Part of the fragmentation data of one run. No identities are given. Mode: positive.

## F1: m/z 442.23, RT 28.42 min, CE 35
249.07 275
250.00 266
250.93 664
277.18 278
278.07 275
295.94 168
319.02 322
352.14 330
352.93 999
356.04 175
369.85 186
370.82 672
426.11 158
426.74 132

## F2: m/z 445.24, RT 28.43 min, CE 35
249.21 170
250.18 322
251.10 294
252.06 611
278.10 217
278.91 335
297.06 151
319.99 324
353.08 446
354.01 999
357.12 172
371.10 300
371.86 555
427.38 375

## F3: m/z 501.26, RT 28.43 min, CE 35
249.92 255
300.21 221
350.78 194
351.73 383
355.44 196
356.33 580
357.29 311
368.81 163
369.91 417
426.27 161
427.24 210
465.31 168
482.33 466
483.23 999

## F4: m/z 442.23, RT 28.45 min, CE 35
247.04 204
248.25 276
249.00 569
250.00 378
275.07 166
275.95 402
276.92 264
316.85 227
317.85 260
350.92 999
351.93 619
368.89 571
369.89 437
424.71 181

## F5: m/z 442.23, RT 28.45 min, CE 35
201.10 92
247.12 254
248.90 658
275.20 159
275.94 357
294.00 146
299.07 85
316.91 313
332.89 113
349.88 109
350.89 999
354.14 174
368.88 500
424.52 163

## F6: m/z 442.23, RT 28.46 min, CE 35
249.07 194
250.01 228
250.96 497
276.97 214
277.92 389
296.06 150
318.26 124
318.97 203
351.80 272
352.85 999
356.12 170
370.13 198
370.89 428
426.67 200

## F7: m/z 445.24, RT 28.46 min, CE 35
250.13 255
251.16 250
252.02 414
278.02 223
278.99 321
297.04 130
319.48 146
320.17 179
352.87 301
353.80 999
357.06 148
371.01 193
371.91 497
427.47 249

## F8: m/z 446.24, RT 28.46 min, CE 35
251.03 335
252.07 304
253.00 535
279.12 196
280.05 410
298.18 176
320.94 337
353.56 238
354.27 169
355.00 999
358.08 152
371.70 195
372.95 656
428.42 418

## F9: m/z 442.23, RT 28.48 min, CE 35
230.92 170
247.00 227
248.30 164
248.99 599
249.96 135
275.27 198
275.97 355
293.95 159
316.80 267
350.86 999
351.99 175
354.02 198
368.90 628
424.44 206

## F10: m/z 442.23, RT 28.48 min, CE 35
232.16 115
248.04 237
249.16 208
250.06 610
276.09 168
276.93 407
295.05 157
317.91 262
350.95 161
351.83 999
355.10 159
368.86 136
369.97 575
425.51 202

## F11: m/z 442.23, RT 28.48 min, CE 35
249.05 246
250.15 415
251.03 524
277.30 284
278.03 230
296.12 153
318.08 161
319.07 258
351.87 419
352.89 999
356.09 160
370.00 283
370.89 506
426.45 248

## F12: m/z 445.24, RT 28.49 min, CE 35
250.08 313
251.19 332
252.10 575
278.23 295
279.13 306
297.04 140
320.02 321
336.01 141
353.06 458
353.94 999
357.10 190
371.06 197
371.88 615
427.16 205

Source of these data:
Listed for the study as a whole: Physcomitrium patens, blank sample
Instrument: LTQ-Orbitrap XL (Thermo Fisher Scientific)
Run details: treatment: 14C treatment; strain: Gransden; tissue: gametophore; organism: Physcomitrium patens
Data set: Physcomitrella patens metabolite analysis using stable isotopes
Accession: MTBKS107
